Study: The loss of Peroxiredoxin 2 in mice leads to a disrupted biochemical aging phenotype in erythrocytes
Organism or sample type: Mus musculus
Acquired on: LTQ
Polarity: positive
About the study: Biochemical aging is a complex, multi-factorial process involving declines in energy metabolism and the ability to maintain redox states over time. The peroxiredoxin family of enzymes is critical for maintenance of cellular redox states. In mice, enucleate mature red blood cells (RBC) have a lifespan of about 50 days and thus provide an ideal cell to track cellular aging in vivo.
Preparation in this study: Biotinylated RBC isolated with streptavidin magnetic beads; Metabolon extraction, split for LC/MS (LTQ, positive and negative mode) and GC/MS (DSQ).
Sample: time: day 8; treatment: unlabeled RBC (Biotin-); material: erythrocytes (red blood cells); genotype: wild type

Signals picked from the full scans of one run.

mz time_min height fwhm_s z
276.1 1.29 3.5e4 2 1
167.1 1.30 4.4e4 42 -
138.3 1.31 6.0e4 3 -
145.1 1.31 3.4e4 3 -
470.1 1.31 2.9e4 3 1
235.0 1.31 2.4e4 3 -
556.2 1.31 1.4e4 1 -
410.2 1.31 1.2e4 6 -
237.1 1.31 1.2e4 2 -
195.9 1.31 5.4e4 9 -
146.2 1.31 2.3e4 4 -
259.1 1.31 1.6e4 3 -
220.1 1.31 1.2e4 7 -
252.0 1.31 1.1e4 4 -
248.2 1.32 6.3e4 2 -
279.0 1.32 5.2e4 5 -
242.2 1.32 1.8e4 7 -
190.1 1.32 1.3e4 6 -
425.2 1.32 1.2e4 4 -
385.3 1.33 1.4e4 2 1
424.1 1.34 5.6e4 3 1
276.1 1.34 5.0e4 2 -
245.9 1.34 2.7e4 2 -
292.0 1.34 2.6e4 2 -
262.1 1.34 1.4e4 2 -
401.5 1.34 1.3e4 3 -
704.4 1.35 6.9e4 3 -
922.3 1.35 4.8e4 2 -
355.1 1.35 3.5e4 2 1
333.7 1.35 3.5e4 1 1
579.9 1.35 3.5e4 2 1
639.7 1.35 3.2e4 2 1
336.3 1.35 2.5e4 4 -
391.0 1.35 2.3e4 19 -
320.2 1.35 1.5e4 2 -
366.1 1.35 1.3e4 2 -
299.1 1.35 1.2e4 3 -
407.6 1.35 1.1e4 2 -
731.8 1.35 9.9e3 2 1
404.1 1.35 9.8e3 2 -
504.0 1.35 5.4e4 2 1
370.4 1.35 3.0e4 2 -
326.2 1.35 2.5e4 2 -
399.4 1.35 2.0e4 2 -
666.0 1.35 1.6e4 2 -
346.5 1.35 1.2e4 4 -
672.2 1.35 1.1e4 2 -
313.3 1.36 1.7e4 2 -
337.3 1.36 1.4e4 3 -
200.1 1.37 2.3e4 9 -
314.2 1.37 1.9e4 2 -
280.0 1.37 1.8e4 4 -
288.2 1.37 1.3e4 2 -
260.1 1.37 1.2e4 1 -
605.8 1.38 7.3e4 8 -
241.2 1.38 7.3e4 15 -
208.1 1.38 1.4e4 15 -
247.1 1.38 1.0e4 6 -
544.2 1.39 3.3e4 3 -
380.1 1.39 1.7e4 2 -
233.2 1.39 1.5e4 7 -
535.3 1.39 1.2e4 2 -
262.2 1.39 4.5e4 2 1
388.2 1.39 2.7e4 2 1
144.2 1.39 1.4e4 15 -
161.1 1.39 1.3e4 8 -
281.1 1.39 1.1e4 3 -
231.1 1.39 1.1e4 8 -
222.0 1.39 1.1e4 9 -
238.1 1.40 8.0e4 2 1
164.0 1.40 4.9e4 7 -
119.1 1.40 2.2e4 8 -
204.1 1.40 2.0e4 8 -
141.1 1.40 1.6e4 9 -
228.1 1.40 1.0e4 18 -
606.9 1.41 1.5e4 8 -
226.1 1.41 1.5e4 3 -
192.1 1.41 1.3e4 8 -
329.2 1.42 1.0e4 7 -
100.2 1.43 2.3e4 9 -
104.2 1.43 2.0e4 8 -
366.2 1.43 1.5e4 2 -
288.1 1.43 1.2e4 3 -
322.2 1.44 6.4e4 2 -
148.1 1.44 3.3e4 9 -
176.1 1.44 1.7e4 7 -
268.2 1.44 1.2e4 2 -
411.5 1.45 1.7e4 5 -
149.1 1.46 3.4e4 9 -
121.1 1.46 3.8e4 9 -
409.1 1.46 1.8e4 2 -
201.0 1.46 1.6e4 8 -
205.1 1.47 2.9e4 8 -
365.1 1.47 2.0e4 3 -
178.1 1.48 3.7e4 4 -
221.1 1.48 1.6e4 5 -
179.1 1.48 1.5e4 20 -
128.2 1.48 1.3e4 16 -
366.1 1.49 1.5e4 3 -
283.0 1.50 1.9e4 4 -
589.9 1.50 1.9e4 2 -
501.6 1.50 1.7e4 2 -
322.0 1.50 9.9e3 3 -
267.2 1.51 2.8e4 2 -
265.1 1.51 2.3e4 3 -
272.1 1.51 1.6e4 2 -
372.5 1.51 1.6e4 2 -
739.4 1.51 1.2e4 2 -
805.5 1.51 1.2e4 4 -
385.2 1.51 1.1e4 3 -
319.2 1.51 1.0e4 3 -
508.2 1.51 9.9e3 3 -
529.9 1.51 8.1e4 2 -
157.1 1.51 4.4e4 3 -
266.1 1.51 2.9e4 2 -
285.1 1.51 1.6e4 3 -
207.1 1.51 1.6e4 30 -
290.1 1.51 1.1e4 3 -
458.3 1.51 9.8e3 4 -
257.0 1.52 1.3e4 2 -
412.9 1.52 1.2e4 2 1
286.1 1.52 1.0e4 5 -
314.9 1.52 1.0e4 2 -
605.8 1.53 3.6e4 13 -
203.1 1.53 2.1e4 16 -
412.2 1.53 1.6e4 2 -
256.2 1.53 1.1e4 10 -
127.2 1.54 2.4e4 20 -
391.0 1.54 1.5e4 5 -
144.1 1.54 1.3e4 42 -
380.1 1.54 1.3e4 2 -
375.3 1.55 1.0e4 2 -
189.1 1.57 2.2e4 3 -
122.2 1.57 1.3e4 13 -
222.0 1.57 1.2e4 19 -
410.1 1.57 1.1e4 4 -
278.4 1.58 2.2e4 8 -
131.1 1.58 1.8e4 19 -
247.1 1.58 1.3e4 4 -
354.2 1.58 1.1e4 3 -
290.2 1.60 1.0e4 3 -
204.1 1.61 2.6e4 20 -
162.1 1.61 2.1e4 20 -
226.1 1.61 1.8e4 3 -
323.2 1.63 5.7e4 2 -
645.2 1.63 1.6e4 2 -
336.9 1.64 4.5e4 2 1
187.1 1.65 3.5e4 5 -
302.2 1.65 1.1e4 2 -
412.0 1.66 1.7e4 4 -
231.1 1.66 1.2e4 19 -
223.1 1.66 2.5e4 19 -
352.1 1.66 1.4e4 2 1
476.3 1.66 1.4e4 2 1
100.1 1.67 6.8e4 2 -
411.2 1.68 1.7e4 5 -
538.1 1.68 1.1e4 2 1
394.5 1.69 4.6e4 7 -
134.2 1.70 2.3e4 11 -
117.1 1.70 2.1e4 12 -
411.6 1.72 2.0e4 9 -
351.1 1.72 1.4e4 6 -
240.1 1.73 2.6e4 2 -
290.1 1.73 1.1e4 2 -
259.9 1.73 1.0e4 18 -
255.2 1.74 1.2e4 29 -
267.1 1.75 1.7e4 3 -
329.2 1.75 1.0e4 4 -
249.0 1.77 1.5e4 3 -
232.1 1.79 5.2e4 2 -
411.2 1.79 2.3e4 6 -
225.1 1.79 1.9e4 4 -
375.6 1.79 1.8e4 4 -
418.6 1.79 1.0e4 6 -
105.1 1.82 2.6e4 3 -
434.0 1.82 1.3e4 3 -
410.2 1.82 1.1e4 9 -
185.1 1.83 7.1e4 3 -
179.1 1.83 2.2e4 12 -
295.3 1.83 1.2e4 3 -
302.2 1.85 3.6e4 2 1
163.1 1.85 3.0e4 67 -
280.0 1.85 2.5e4 2 -
452.0 1.85 1.9e4 2 1
446.2 1.85 1.9e4 2 -
325.3 1.85 1.8e4 29 -
266.2 1.85 1.7e4 2 -
380.3 1.85 1.4e4 4 -
398.9 1.85 1.2e4 2 -
258.2 1.85 1.2e4 3 -
282.1 1.85 1.0e4 4 -
521.2 1.85 9.7e3 3 -
305.0 1.86 2.6e4 2 1
308.0 1.86 2.3e4 2 -
368.3 1.86 2.3e4 3 -
387.9 1.86 1.2e4 2 -
336.2 1.86 1.2e4 4 -
234.1 1.87 5.7e4 8 -
243.2 1.87 1.7e4 3 -
307.3 1.87 1.1e4 5 -
